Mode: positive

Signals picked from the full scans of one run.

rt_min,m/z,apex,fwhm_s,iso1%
0.11,117.930,1.4e1,4,-
0.12,114.974,1.2e1,3,-
0.14,258.891,1.2e1,4,-
0.20,145.929,2.6e1,3,-
0.20,143.960,2.1e1,4,-
0.21,117.935,2.4e1,12,-
0.24,186.954,3.5e1,8,-
0.26,113.966,5.2e1,7,-
0.26,128.951,4.9e1,17,-
0.28,139.961,1.5e1,8,-
0.29,117.936,2.8e1,5,-
0.29,114.971,1.5e1,5,-
0.30,143.962,2.6e1,8,-
0.30,107.953,1.4e1,7,-
0.31,135.947,1.5e1,10,-
0.32,145.928,2.1e1,4,-
0.38,142.966,1.2e1,5,-
0.40,186.956,2.7e1,5,-
0.40,143.958,2.4e1,7,-
0.40,135.943,2.0e1,6,-
0.40,118.945,1.4e1,4,-
0.40,107.956,1.2e1,3,-
0.51,145.931,3.1e1,13,-
0.56,128.954,4.7e1,10,-
0.57,186.954,3.0e1,7,-
0.58,107.955,1.2e1,3,-
0.60,135.943,1.4e1,7,-
0.62,258.888,1.5e1,3,-
0.63,143.962,2.4e1,11,-
0.63,186.958,3.3e1,10,-
0.63,114.973,1.6e1,3,-
0.66,128.951,4.0e1,4,-
0.66,159.969,1.2e1,4,-
0.68,146.167,6.3e1,3,-
0.68,112.112,1.2e1,4,-
0.68,160.989,1.6e1,4,-
0.70,152.038,3.0e1,4,-
0.70,224.910,2.2e1,3,-
0.70,151.945,1.4e1,2,-
0.71,527.880,7.1e1,3,-
0.71,555.860,6.8e1,4,-
0.71,556.852,5.0e1,3,-
0.71,610.880,4.4e1,3,-
0.71,133.000,3.7e1,4,-
0.71,703.783,3.7e1,3,-
0.71,483.854,3.3e1,3,-
0.71,682.817,3.1e1,3,-
0.71,585.884,3.0e1,3,-
0.71,582.896,2.7e1,4,-
0.71,244.012,2.1e1,3,-
0.71,568.852,2.0e1,3,-
0.71,157.031,1.9e1,5,-
0.71,616.835,1.5e1,4,-
0.72,296.942,6.8e1,4,-
0.72,441.877,6.1e1,3,-
0.72,702.795,6.0e1,4,-
0.72,300.905,5.6e1,3,-
0.72,110.264,5.2e1,3,-
0.72,256.944,4.9e1,3,-
0.72,525.905,4.9e1,3,-
0.72,557.852,4.8e1,3,-
0.72,529.866,4.1e1,4,-
0.72,285.898,3.4e1,3,-
0.72,481.854,2.8e1,4,-
0.72,113.967,2.3e1,3,-
0.72,110.309,1.9e1,3,-
0.73,327.898,4.8e1,4,-
0.73,100.025,4.7e1,4,-
0.73,123.043,3.3e1,3,-
0.73,156.012,2.9e1,4,-
0.73,149.956,2.4e1,4,-
0.73,336.921,1.5e1,2,-
0.73,705.784,1.3e1,3,-
0.74,265.932,3.1e1,4,-
0.74,218.981,1.7e1,4,-
0.78,276.878,5.6e1,3,-
0.78,1081.484,5.5e1,2,-
0.79,1040.479,6.5e1,3,-
0.79,882.555,5.2e1,4,-
0.79,1284.386,4.4e1,3,-
0.79,1536.269,3.4e1,2,-
0.79,1034.483,5.4e1,3,-
0.80,872.556,6.1e1,2,-
0.80,876.543,5.3e1,3,-
0.80,1037.485,3.4e1,3,-
0.84,133.061,6.6e1,4,-
0.85,176.891,3.9e1,3,-
0.85,131.054,6.1e1,3,-
0.85,830.748,1.5e1,4,-
0.86,247.060,3.5e1,2,-
0.87,149.064,6.7e1,4,-
0.88,118.086,3.5e1,3,-
0.88,203.050,3.4e1,3,-
0.88,366.884,2.2e1,4,-
0.89,166.911,2.3e1,4,-
0.91,264.019,5.7e1,8,-
0.92,193.069,6.5e1,3,-
0.93,487.159,7.0e1,2,-
0.93,279.050,6.8e1,3,-
0.93,1189.420,4.6e1,2,-
